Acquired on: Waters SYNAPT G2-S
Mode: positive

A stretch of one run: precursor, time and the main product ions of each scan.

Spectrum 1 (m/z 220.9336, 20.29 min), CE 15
mz = [191.9393,134.9009,111.8937,115.8113]
intensity = [1.000,0.488,0.483,0.390]

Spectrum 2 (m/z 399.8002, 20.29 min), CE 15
mz = [301.8190,302.2808,277.8401,254.8462,255.8769,298.8456,196.8667,226.8887,264.8034,385.8085,249.8060,261.9984,202.8390,369.3595,331.8068,264.7855,268.8540,320.7565]
intensity = [1.000,0.774,0.643,0.536,0.524,0.476,0.464,0.464,0.464,0.428,0.405,0.393,0.381,0.369,0.357,0.274,0.274,0.262]

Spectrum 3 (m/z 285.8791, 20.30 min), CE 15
mz = [209.8750,229.8725,211.8684,248.8332,229.8807,267.9622,209.8681,172.8637,135.9389,226.8985,204.8328,192.8721,213.8716,250.9044,162.8850,200.9044,211.8792,128.8792]
intensity = [1.000,0.678,0.234,0.231,0.230,0.222,0.187,0.182,0.177,0.177,0.172,0.153,0.148,0.143,0.138,0.128,0.123,0.123]

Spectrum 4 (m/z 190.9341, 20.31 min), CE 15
mz = [133.9042,126.7994,132.9880]
intensity = [1.000,0.395,0.395]

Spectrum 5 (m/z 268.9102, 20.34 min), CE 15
mz = [209.8736,192.8736,244.9234,112.0059,171.8601,209.8643,217.0917,198.9328,189.8648,212.8682,195.8210,255.9467,171.8535,185.0369,194.9079,198.9389,196.9127,228.8864]
intensity = [1.000,0.815,0.667,0.444,0.406,0.395,0.346,0.305,0.283,0.259,0.247,0.235,0.228,0.222,0.210,0.209,0.198,0.198]

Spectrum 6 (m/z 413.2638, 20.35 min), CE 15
mz = [311.8411,301.1444,119.0512,355.7613,301.8306,325.1760,336.8143,354.2713,413.2628,251.8065,256.9479,287.8011,245.7869,305.6927,322.7961,311.8064,357.8081,249.8151]
intensity = [1.000,0.938,0.812,0.812,0.729,0.688,0.667,0.667,0.667,0.646,0.625,0.625,0.604,0.604,0.604,0.583,0.583,0.562]

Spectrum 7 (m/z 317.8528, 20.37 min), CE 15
mz = [201.1032,232.8297,272.8927,154.8656,170.8631,214.8534,211.8690,191.8263,215.9727,251.1376,302.8031,196.8447,180.8938,199.8309,171.8575,235.1357,278.8320,164.1424]
intensity = [1.000,0.839,0.519,0.407,0.321,0.321,0.284,0.271,0.271,0.271,0.271,0.259,0.257,0.256,0.247,0.247,0.247,0.235]

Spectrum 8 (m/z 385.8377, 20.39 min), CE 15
mz = [257.8537,298.7833,256.8414,264.7993,249.8365,369.7960,304.7990,266.2315,371.7690,104.9651,191.1499,226.9595,235.7769,289.0103,321.8328,238.8536,252.8446,283.7950]
intensity = [1.000,0.898,0.877,0.775,0.735,0.735,0.653,0.612,0.571,0.551,0.531,0.531,0.490,0.490,0.490,0.469,0.469,0.428]

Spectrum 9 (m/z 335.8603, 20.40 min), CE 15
mz = [156.8883,140.9590,132.9000,266.8379,180.9034,204.8329,260.2777,187.8316,229.1402,175.8297,319.8422,209.8174,148.9244,176.9927,217.8382,233.8546,294.8392,319.7761]
intensity = [1.000,0.942,0.769,0.750,0.711,0.711,0.692,0.673,0.654,0.558,0.558,0.500,0.481,0.481,0.442,0.442,0.442,0.442]

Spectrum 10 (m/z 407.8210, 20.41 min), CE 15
mz = [264.8030,172.8603,326.7977,354.8824,262.7948,334.7560,355.8429,231.8039,238.9710,198.9328,336.3409,318.7970,345.7682,256.8481,332.1359,312.7786,292.8873,302.7605]
intensity = [1.000,0.795,0.645,0.535,0.480,0.480,0.480,0.466,0.452,0.439,0.425,0.411,0.411,0.398,0.398,0.384,0.356,0.329]

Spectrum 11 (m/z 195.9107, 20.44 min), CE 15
mz = [136.9345,165.0683,133.9565]
intensity = [1.000,0.815,0.741]

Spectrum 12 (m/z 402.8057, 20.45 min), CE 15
mz = [345.7981,359.8027,288.7603,318.0620,330.1132,343.8333,326.8036,264.7984,339.7766,320.7570,320.9111,317.8129,171.0776,205.0861,300.7906,304.7633,183.8234,192.8810]
intensity = [1.000,0.709,0.629,0.607,0.595,0.494,0.481,0.468,0.456,0.443,0.392,0.367,0.354,0.342,0.342,0.329,0.316,0.304]

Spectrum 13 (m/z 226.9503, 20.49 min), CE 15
mz = [184.9434,149.9084,132.9032,127.0559]
intensity = [1.000,0.864,0.727,0.682]

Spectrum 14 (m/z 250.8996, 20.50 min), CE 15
mz = [138.9184,208.9888,180.9231,192.8549,150.9077,168.9308,193.1010,132.9082,172.8585,132.9032,114.9181]
intensity = [1.000,0.921,0.816,0.684,0.627,0.553,0.553,0.504,0.447,0.430,0.368]

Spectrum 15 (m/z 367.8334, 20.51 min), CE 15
mz = [328.8030,281.8110,214.2226,325.8618,108.0498,228.9178,302.8565,285.1517,355.0745,311.8704,264.8009,289.8432,143.8605,240.1590,279.8694,212.8261,278.8159,311.8215]
intensity = [1.000,0.797,0.622,0.622,0.595,0.487,0.487,0.446,0.446,0.432,0.406,0.406,0.392,0.392,0.392,0.378,0.365,0.338]

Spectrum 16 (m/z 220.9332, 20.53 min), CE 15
mz = [111.8890,135.9031,100.8501,151.9211,140.9064,211.2210]
intensity = [1.000,0.958,0.955,0.833,0.792,0.625]

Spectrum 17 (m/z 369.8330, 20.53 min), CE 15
mz = [276.8252,223.7393,136.0723,279.8018,114.9170,269.8367,271.7900,264.8343,311.7948,282.8395,245.8048,270.8429,326.8372,276.7992,140.9093,209.8522,311.7835,312.3256]
intensity = [1.000,0.977,0.955,0.886,0.818,0.818,0.795,0.727,0.718,0.682,0.659,0.591,0.591,0.568,0.523,0.523,0.523,0.500]

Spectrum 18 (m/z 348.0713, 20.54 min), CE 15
mz = [136.0646,204.8366,266.8318,342.0137,205.8366,248.8222,187.8310,259.8010,265.8381,267.8465,136.0078,249.8396,287.8424,179.8291,250.8295,249.8321,343.6914,261.2808]
intensity = [1.000,0.872,0.615,0.342,0.307,0.283,0.234,0.229,0.229,0.229,0.219,0.192,0.185,0.176,0.171,0.169,0.166,0.161]

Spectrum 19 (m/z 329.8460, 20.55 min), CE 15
mz = [249.8341,232.8295,199.8298,212.9377,270.8465,289.8432,265.8704,232.8226,245.8322,209.8761,202.8264,206.9023,268.8439,281.8619,135.8715,193.8688,217.8371,241.8562]
intensity = [1.000,0.695,0.469,0.258,0.215,0.213,0.187,0.185,0.177,0.167,0.158,0.158,0.144,0.144,0.124,0.124,0.124,0.124]

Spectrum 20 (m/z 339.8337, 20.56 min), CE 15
mz = [234.8344,288.1995,235.8689,190.8419,276.8283,265.8028,190.8600,206.9004,253.3071,118.9230,204.8143,212.8708,192.8364,289.1255,300.8705,189.8440,301.8106,321.2158]
intensity = [1.000,0.915,0.827,0.809,0.809,0.681,0.660,0.638,0.596,0.511,0.511,0.507,0.489,0.489,0.489,0.447,0.447,0.447]

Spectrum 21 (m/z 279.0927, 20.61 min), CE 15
mz = [201.0459,279.0930,171.0350,173.0535,202.0457,152.0617,201.0227,129.0726,183.0334,264.7170,173.0475,145.9464,128.0587,134.0964,145.0707,115.0504,189.8812,207.8781]
intensity = [1.000,0.509,0.198,0.108,0.108,0.066,0.051,0.047,0.046,0.039,0.038,0.037,0.035,0.031,0.030,0.029,0.029,0.029]

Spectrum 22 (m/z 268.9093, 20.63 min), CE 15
mz = [210.8866,205.8662,210.8760,188.8602,198.9342,132.9028,184.1385,253.9472,231.8401,230.8185,228.8889,133.9122,136.8662,171.8541,200.8752,118.9426,132.8982]
intensity = [1.000,0.976,0.974,0.881,0.810,0.740,0.667,0.667,0.619,0.548,0.500,0.381,0.357,0.357,0.357,0.333,0.284]

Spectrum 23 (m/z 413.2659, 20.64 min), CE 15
mz = [413.2672,200.8867,302.8122,264.7954,245.1750,369.8349,267.8120,329.8069,327.8088,334.2166,357.8079,141.1373,255.8639,355.7682,354.7509,357.7956,196.8544,280.8181]
intensity = [1.000,0.780,0.761,0.681,0.527,0.527,0.517,0.483,0.469,0.461,0.441,0.406,0.341,0.341,0.330,0.330,0.308,0.308]

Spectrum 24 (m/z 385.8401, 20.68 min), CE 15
mz = [254.8436,204.8303,199.9931,260.2565,294.8320,295.8536,298.7982,320.8551,274.8364,145.8207,220.8861,258.8571,294.7789,357.9456,375.3097,224.9245,250.8709,288.7832]
intensity = [1.000,0.581,0.554,0.541,0.541,0.527,0.473,0.459,0.446,0.417,0.392,0.365,0.351,0.351,0.351,0.324,0.324,0.311]

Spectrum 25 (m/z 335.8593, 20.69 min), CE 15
mz = [204.8313,187.8387,271.8601,273.8646,206.8992,258.8517,307.2229,171.8561,223.0466,306.7634,235.8439,145.0985,197.9394,216.8752,286.9589,274.7890,233.8645,234.8414]
intensity = [1.000,0.546,0.527,0.517,0.483,0.428,0.428,0.416,0.396,0.396,0.363,0.352,0.352,0.308,0.297,0.275,0.264,0.264]

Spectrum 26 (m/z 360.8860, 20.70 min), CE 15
mz = [302.7829,224.9177,180.8966,261.7899,314.8390,206.8948,302.0656,204.8921,357.7581,175.0870,254.1649,274.8523,334.7793,149.9026,224.9111,242.8178,318.8487,323.2280]
intensity = [1.000,0.853,0.793,0.793,0.556,0.524,0.492,0.444,0.444,0.428,0.428,0.413,0.413,0.397,0.376,0.333,0.333,0.333]

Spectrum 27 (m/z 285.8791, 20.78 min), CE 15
mz = [209.8713,250.9001,209.8772,227.8804,210.8699,247.8821,192.8700,206.8771,211.8714,212.8690,230.8827,228.8820,210.8959,248.8350,252.9070,188.8567,127.8613,251.9068]
intensity = [1.000,0.672,0.596,0.590,0.360,0.247,0.173,0.169,0.165,0.126,0.113,0.108,0.104,0.100,0.095,0.091,0.087,0.082]

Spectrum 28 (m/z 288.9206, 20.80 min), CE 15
mz = [211.8707,208.9866,212.8669,210.8797,172.8602,223.8503,136.0611,127.8887,220.8813,275.8763,203.9933,229.7981,247.9518,253.8881,198.8710,193.8710,199.8766,232.8326]
intensity = [1.000,0.524,0.323,0.314,0.282,0.282,0.266,0.258,0.258,0.250,0.226,0.226,0.226,0.218,0.210,0.202,0.202,0.194]

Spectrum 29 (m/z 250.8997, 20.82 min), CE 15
mz = [132.9046,160.9375,149.9066,167.9220,108.0797,150.9158,118.9249,116.9288,136.9160,127.8663,151.9260,160.9284,190.8519,204.8452]
intensity = [1.000,0.731,0.672,0.632,0.593,0.573,0.534,0.435,0.375,0.296,0.296,0.296,0.296,0.277]

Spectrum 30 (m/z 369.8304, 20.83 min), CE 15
mz = [293.8227,264.7973,162.9417,311.8332,290.8112,134.0121,311.8416,196.8881,246.7975,263.8099,204.8333,272.8007,326.1816,294.7905,310.9231,259.8405,283.9019,330.8023]
intensity = [1.000,0.656,0.606,0.547,0.541,0.492,0.484,0.475,0.475,0.475,0.459,0.459,0.459,0.443,0.443,0.394,0.394,0.394]

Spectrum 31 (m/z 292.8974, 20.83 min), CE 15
mz = [227.8790,134.9047,214.8330,257.1423,248.9816,171.8560,180.8137,136.0621,178.9033,135.0052,219.9014,139.9170,278.8451,153.8890,192.8662,134.8933,234.8235,205.8411]
intensity = [1.000,0.750,0.474,0.397,0.386,0.375,0.375,0.364,0.364,0.353,0.342,0.298,0.298,0.287,0.287,0.265,0.265,0.243]

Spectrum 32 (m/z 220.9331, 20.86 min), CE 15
mz = [175.1146,132.9039,133.9108,131.9147,174.9960,203.0786,130.9070,130.8900,111.8909,151.9248]
intensity = [1.000,0.911,0.733,0.509,0.467,0.444,0.422,0.400,0.333,0.333]

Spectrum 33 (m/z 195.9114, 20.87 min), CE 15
mz = [138.9649,120.9526,149.9050,138.9544,134.9038,140.9353,133.9153,188.7923]
intensity = [1.000,0.794,0.676,0.617,0.559,0.559,0.441,0.441]

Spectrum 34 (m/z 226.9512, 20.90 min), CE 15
mz = [124.9341,132.9037,136.9068,116.9086]
intensity = [1.000,0.605,0.421,0.368]

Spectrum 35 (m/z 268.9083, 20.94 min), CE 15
mz = [209.8738,210.8776,192.8707,132.9034,210.8686,209.8802,234.8582,180.8659,183.9116,212.8833,218.8852,116.9453,211.1007,251.8657,253.1336,150.9131,215.8587,207.8781]
intensity = [1.000,0.953,0.693,0.594,0.458,0.449,0.433,0.421,0.359,0.346,0.334,0.309,0.309,0.297,0.260,0.248,0.248,0.247]

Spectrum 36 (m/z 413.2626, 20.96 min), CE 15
mz = [317.0768,296.8149,294.8789,329.8192,355.7686,333.8083,278.8564,292.8014,333.0501,249.8321,211.8804,217.7979,262.8672,267.8150,274.8266,349.7494,258.8220,356.8082]
intensity = [1.000,0.595,0.477,0.477,0.402,0.376,0.367,0.367,0.358,0.339,0.321,0.321,0.303,0.293,0.293,0.293,0.284,0.284]

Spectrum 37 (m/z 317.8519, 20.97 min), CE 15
mz = [206.8219,260.8212,182.9689,290.8573,160.9054,134.9415,185.0413,186.8796,148.9021,254.9599,294.1490,174.8775,232.8255,192.8550,234.1053,194.8419,206.1958,213.8665]
intensity = [1.000,1.000,0.735,0.714,0.551,0.531,0.510,0.490,0.469,0.469,0.469,0.468,0.449,0.428,0.428,0.408,0.388,0.388]

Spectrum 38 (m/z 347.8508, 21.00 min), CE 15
mz = [136.0635,204.8319,202.8418,249.8294,222.8450,190.8750,249.8196,218.9088,213.9115,302.8807,150.9180,287.8891,135.8948,178.8477,248.8258,250.0892,289.8076,250.8386]
intensity = [1.000,0.783,0.474,0.462,0.409,0.321,0.277,0.270,0.248,0.248,0.234,0.226,0.219,0.219,0.219,0.212,0.212,0.204]

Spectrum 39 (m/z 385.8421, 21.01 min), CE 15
mz = [187.8668,279.7935,286.7899,190.8257,316.2620,279.8350,238.8721,264.8019,270.2895,320.8239,241.0376,369.8384,254.8398,189.1849,257.8580,283.2209,140.0691,276.8220]
intensity = [1.000,0.947,0.947,0.912,0.807,0.702,0.649,0.649,0.649,0.649,0.597,0.579,0.555,0.526,0.509,0.509,0.491,0.491]

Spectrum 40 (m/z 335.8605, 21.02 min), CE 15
mz = [171.8613,247.8278,261.8522,206.9062,214.8667,233.8589,271.8472,116.9229,292.9034,278.8320,229.8407,224.9099,119.9249,317.8440,258.8122,272.8427,178.9794,217.8677]
intensity = [1.000,0.793,0.778,0.698,0.698,0.651,0.651,0.603,0.587,0.556,0.524,0.492,0.460,0.460,0.444,0.444,0.428,0.428]

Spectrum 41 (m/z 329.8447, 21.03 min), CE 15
mz = [214.9177,288.8459,265.8528,288.8578,293.8279,251.8481,294.8711,249.8322,250.8368,267.8420,266.9464,206.8733,235.8506,217.8387,201.0684,232.8296,233.8623,253.1918]
intensity = [1.000,0.503,0.388,0.387,0.380,0.332,0.302,0.287,0.287,0.286,0.279,0.271,0.251,0.240,0.233,0.233,0.217,0.217]

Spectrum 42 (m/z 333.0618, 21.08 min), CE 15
mz = [249.8309,132.9049,204.8275,251.8341,240.8696,298.1365,274.8740,204.8377,202.8012,186.9219,268.8290,246.8622,256.7200,317.8557,121.9033,252.8340,290.8522,135.0047]
intensity = [1.000,0.929,0.889,0.681,0.542,0.542,0.500,0.472,0.458,0.444,0.444,0.431,0.431,0.403,0.389,0.389,0.389,0.375]

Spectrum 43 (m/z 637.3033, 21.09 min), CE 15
mz = [518.2574,389.4564,604.1079,591.8629,532.1687,264.1407,507.1099,593.8130,230.9258,234.9211,407.7564,416.8379,585.2241,552.6179,311.8023,534.2645,437.7948,396.8046]
intensity = [1.000,0.693,0.677,0.661,0.629,0.500,0.468,0.452,0.436,0.436,0.419,0.419,0.419,0.403,0.387,0.387,0.371,0.355]

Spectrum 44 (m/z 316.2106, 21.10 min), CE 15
mz = [232.8363,153.1443,182.8912,274.8645,255.8069,194.8395,237.8722,260.8331,277.8228,196.8451,139.9972,194.0647,128.8676,155.8795,207.8213,232.8798,105.0699,138.9518]
intensity = [1.000,0.883,0.778,0.725,0.715,0.673,0.673,0.673,0.673,0.631,0.547,0.547,0.526,0.526,0.505,0.505,0.501,0.498]

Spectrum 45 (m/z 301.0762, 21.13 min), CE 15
mz = [172.8604,248.8910,258.0287,191.8636,242.9272,264.9118,159.9253,209.8700,255.9014,227.8871,136.0638,205.8436,204.8295,187.1075,190.0151,210.8392,203.8361,206.1814]
intensity = [1.000,0.979,0.938,0.645,0.604,0.583,0.542,0.542,0.479,0.465,0.417,0.417,0.412,0.396,0.396,0.396,0.375,0.375]

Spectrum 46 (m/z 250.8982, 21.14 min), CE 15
mz = [167.9182,128.1640,150.9146,208.8854,213.8795,194.9059,204.1014,133.9153,184.9283,178.0827,209.9306,160.9357,119.0366,134.9903,160.9278,176.8599,208.8623,213.0950]
intensity = [1.000,0.416,0.346,0.327,0.317,0.297,0.287,0.267,0.267,0.257,0.257,0.239,0.228,0.188,0.188,0.188,0.188,0.178]

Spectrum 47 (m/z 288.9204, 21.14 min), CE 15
mz = [229.8740,183.8866,172.9311,214.8748,210.8658,212.8639,128.8730,286.7885,140.9199,202.8944,190.9142,187.8794,213.7997,168.0551,136.0627,193.8931,229.9174,191.8595]
intensity = [1.000,0.554,0.457,0.446,0.424,0.391,0.382,0.359,0.326,0.326,0.304,0.293,0.293,0.283,0.272,0.272,0.272,0.250]

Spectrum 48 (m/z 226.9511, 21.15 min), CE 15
mz = [132.9052,156.8936,198.0983,174.9034,128.9193,173.9827,150.9130,156.8877,149.9062,169.9155,133.9116,166.9322]
intensity = [1.000,0.222,0.200,0.171,0.164,0.164,0.141,0.114,0.107,0.107,0.100,0.100]

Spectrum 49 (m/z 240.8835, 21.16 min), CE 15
mz = [199.7773,172.8629,152.9020,134.9027,207.8769,113.9668,155.8622,156.8919,133.9027,160.9232,214.8971,165.0670,142.0084,175.9176,132.9043]
intensity = [1.000,0.703,0.459,0.446,0.351,0.311,0.311,0.311,0.257,0.243,0.243,0.230,0.213,0.203,0.189]

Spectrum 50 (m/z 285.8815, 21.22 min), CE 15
mz = [209.8737,192.8715,210.8761,128.8757,227.8828,208.8988,229.8899,250.9049,210.2505,211.8701,225.8867,161.0715,171.8656,212.8737,157.8975,228.8885,207.8812,244.0909]
intensity = [1.000,0.547,0.359,0.344,0.282,0.243,0.237,0.209,0.203,0.203,0.197,0.186,0.169,0.153,0.152,0.141,0.135,0.129]

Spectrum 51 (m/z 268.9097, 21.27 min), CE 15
mz = [209.8720,193.1690,206.9006,224.9045,189.8666,186.9179,171.8557,210.8819,233.8585,192.8673,185.8597,221.8569,254.1580,144.9062,219.8671,229.8809,144.9223,172.0997]
intensity = [1.000,0.813,0.720,0.653,0.613,0.600,0.573,0.453,0.440,0.413,0.387,0.387,0.387,0.360,0.360,0.329,0.320,0.320]

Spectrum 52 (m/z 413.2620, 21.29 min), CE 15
mz = [301.8111,272.8527,397.1339,301.1329,194.8728,341.7792,311.8175,306.8495,293.7714,162.9447,191.8637,215.8464,379.8751,271.7701,266.7800,329.7558,305.7957,331.8114]
intensity = [1.000,0.855,0.839,0.726,0.693,0.661,0.645,0.581,0.500,0.484,0.484,0.484,0.484,0.468,0.452,0.452,0.436,0.436]

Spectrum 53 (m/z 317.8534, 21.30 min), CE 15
mz = [170.8647,171.8645,198.8307,215.8233,184.8937,175.9041,168.8664,233.8344,265.8462,130.0638,172.8674,213.8655,253.8255,215.2142,216.8741,259.8444,132.9012,284.8748]
intensity = [1.000,0.959,0.837,0.835,0.755,0.673,0.531,0.531,0.520,0.510,0.510,0.510,0.510,0.490,0.469,0.469,0.449,0.449]

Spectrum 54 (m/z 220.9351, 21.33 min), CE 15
mz = [150.9131,133.9130,147.9118,190.1781,209.1057,102.0476,206.1187,130.9039,113.9065,151.1327,109.0087,174.8658,118.9105,135.0814,132.9037,111.8940,140.8938,174.8785]
intensity = [1.000,0.601,0.455,0.364,0.362,0.325,0.312,0.299,0.260,0.260,0.257,0.232,0.218,0.217,0.208,0.195,0.195,0.195]

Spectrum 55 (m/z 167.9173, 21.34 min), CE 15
mz = [152.9145]
intensity = [1.000]

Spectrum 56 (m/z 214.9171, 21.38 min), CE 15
mz = [112.9224]
intensity = [1.000]

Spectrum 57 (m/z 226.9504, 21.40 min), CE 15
mz = [166.0495,130.9096,149.9074,187.8822,156.8931,148.9119,190.8765]
intensity = [1.000,0.941,0.588,0.559,0.529,0.441,0.412]

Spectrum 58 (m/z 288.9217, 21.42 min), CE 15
mz = [192.8852,229.8698,128.8743,221.8627,265.8637,230.8689,248.8637,229.8814,172.8890,159.0339,210.8762,232.8275,265.8027,156.8880,240.9779,218.8849,155.8936,169.9104]
intensity = [1.000,0.990,0.809,0.647,0.632,0.618,0.603,0.574,0.544,0.515,0.515,0.515,0.515,0.500,0.456,0.441,0.427,0.427]

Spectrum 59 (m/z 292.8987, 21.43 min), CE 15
mz = [209.8783,209.8684,202.8595,232.8363,114.9547,204.8906,195.8744,253.8841,203.8460,199.0299,205.8588,234.8214,239.1917,148.9195,140.9563,184.0438,136.8965,234.8657]
intensity = [1.000,0.845,0.557,0.545,0.508,0.470,0.458,0.458,0.433,0.384,0.334,0.297,0.285,0.283,0.272,0.272,0.248,0.248]

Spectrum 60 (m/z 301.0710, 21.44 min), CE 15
mz = [215.8213,232.8708,195.1165,157.8946,194.8674,215.8604,217.8314,242.8735,192.8776,213.8508,204.8310,193.8962,195.8816,250.8984,176.8513,192.8872,287.8498,173.8666]
intensity = [1.000,0.686,0.667,0.647,0.588,0.569,0.569,0.510,0.451,0.451,0.431,0.412,0.412,0.412,0.392,0.392,0.392,0.373]

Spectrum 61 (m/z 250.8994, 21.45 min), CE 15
mz = [133.9116,176.8930,168.9279,139.9620,180.1626,132.9049,190.8765,140.9529,132.9011,151.9054,188.8527,194.8815,179.9162,191.9236,116.9039,151.9195,181.9299,184.9324]
intensity = [1.000,0.579,0.379,0.326,0.314,0.297,0.284,0.274,0.271,0.242,0.242,0.242,0.221,0.221,0.211,0.211,0.211,0.211]

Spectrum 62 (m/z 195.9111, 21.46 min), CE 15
mz = [120.9545,135.0467,151.0500,140.9224,172.8912,116.9315,140.8632]
intensity = [1.000,0.771,0.682,0.543,0.486,0.428,0.428]

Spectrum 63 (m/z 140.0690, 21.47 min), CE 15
mz = [140.0669]
intensity = [1.000]

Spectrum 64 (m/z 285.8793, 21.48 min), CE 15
mz = [209.8739,227.8853,192.8713,210.8716,132.9064,250.9016,181.8643,209.8996,210.8824,212.8755,229.8687,142.9111,252.8246,156.8872,191.8258,211.8639,129.8719,203.0684]
intensity = [1.000,0.397,0.154,0.123,0.121,0.103,0.101,0.099,0.086,0.075,0.072,0.070,0.068,0.066,0.066,0.064,0.063,0.061]

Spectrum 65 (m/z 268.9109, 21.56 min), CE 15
mz = [210.8801,173.8579,165.8073,127.8843,167.9325,189.8679,118.9197,212.8776,118.9677,195.2294,141.9591,192.8756,232.8832,191.8577,229.8775,182.9309,229.8945,138.8804]
intensity = [1.000,0.970,0.868,0.817,0.817,0.801,0.792,0.754,0.689,0.689,0.683,0.638,0.638,0.607,0.587,0.562,0.562,0.511]

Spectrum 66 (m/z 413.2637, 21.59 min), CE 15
mz = [290.7705,204.8347,265.8006,186.9909,357.8413,238.8758,356.7995,348.8534,352.7634,263.7682,234.8538,332.8154,349.7516,294.7724,349.0689,354.7480,370.8434,397.8459]
intensity = [1.000,0.872,0.759,0.686,0.628,0.614,0.557,0.486,0.471,0.457,0.443,0.443,0.443,0.428,0.414,0.414,0.414,0.414]

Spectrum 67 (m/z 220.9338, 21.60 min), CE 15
mz = [132.9074,134.9316,167.0792,132.9209,148.9089,151.9217,111.8914,135.9172,177.0476,108.0777,150.9169,132.9035]
intensity = [1.000,0.995,0.964,0.798,0.798,0.795,0.625,0.598,0.598,0.499,0.499,0.247]

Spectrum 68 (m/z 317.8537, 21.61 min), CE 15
mz = [184.1300,136.1249,201.8645,100.9510,190.1300,241.8359,156.8914,169.8129,245.8946,234.8448,259.8711,264.1403,130.9059,209.8412,232.8434,235.8374,250.8434,239.8958]
intensity = [1.000,0.837,0.814,0.760,0.744,0.744,0.720,0.674,0.651,0.628,0.582,0.582,0.558,0.558,0.558,0.558,0.558,0.488]

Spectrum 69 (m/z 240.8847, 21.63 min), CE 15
mz = [156.8887,172.8595,169.0843,155.8605,198.9298,170.8661,158.8815,202.8544,133.9178,149.9058,206.8866,181.9212,136.9013,170.9105,167.9160,133.8561,117.9363,139.8668]
intensity = [1.000,0.688,0.480,0.428,0.377,0.361,0.351,0.351,0.299,0.299,0.273,0.272,0.260,0.260,0.247,0.234,0.221,0.208]

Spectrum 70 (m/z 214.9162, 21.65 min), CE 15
mz = [158.9284,138.9494,158.9026,132.9023,149.9049,114.0353,200.9249,187.9560,126.8463,110.1344,135.1526,133.9157,161.0606,201.0484,144.0133,134.9062,169.8963,140.9074]
intensity = [1.000,0.778,0.593,0.531,0.454,0.407,0.395,0.370,0.346,0.342,0.321,0.296,0.296,0.296,0.284,0.235,0.207,0.185]

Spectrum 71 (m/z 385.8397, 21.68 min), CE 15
mz = [248.8249,246.8650,226.8229,265.8035,266.8063,270.8447,144.9294,316.8005,371.1120,174.1007,298.8060,334.8124,252.8534,328.7961,344.8066,166.0959,171.1154,271.8703]
intensity = [1.000,0.920,0.900,0.700,0.660,0.640,0.620,0.620,0.600,0.580,0.580,0.580,0.560,0.540,0.540,0.520,0.520,0.520]

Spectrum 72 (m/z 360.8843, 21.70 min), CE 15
mz = [206.8986,216.9076,132.9066,136.0602,229.8326,278.8721,162.9076,229.8166,292.8948,271.8368,353.0656,172.8862,248.8267,234.8353,195.0125,206.8258,195.8428,249.8309]
intensity = [1.000,0.514,0.500,0.479,0.415,0.415,0.404,0.404,0.404,0.340,0.330,0.319,0.319,0.298,0.287,0.277,0.255,0.255]

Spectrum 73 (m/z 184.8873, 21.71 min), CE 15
mz = [156.9731]
intensity = [1.000]

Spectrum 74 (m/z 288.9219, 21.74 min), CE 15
mz = [211.8720,206.9018,184.8853,156.8902,210.8705,232.8320,229.8724,249.0956,211.8612,211.8802,186.9101,133.9046,132.9054,189.8312,236.8823,173.9050,111.9676,180.8566]
intensity = [1.000,0.501,0.463,0.417,0.394,0.357,0.347,0.324,0.316,0.311,0.262,0.255,0.247,0.247,0.239,0.232,0.224,0.216]
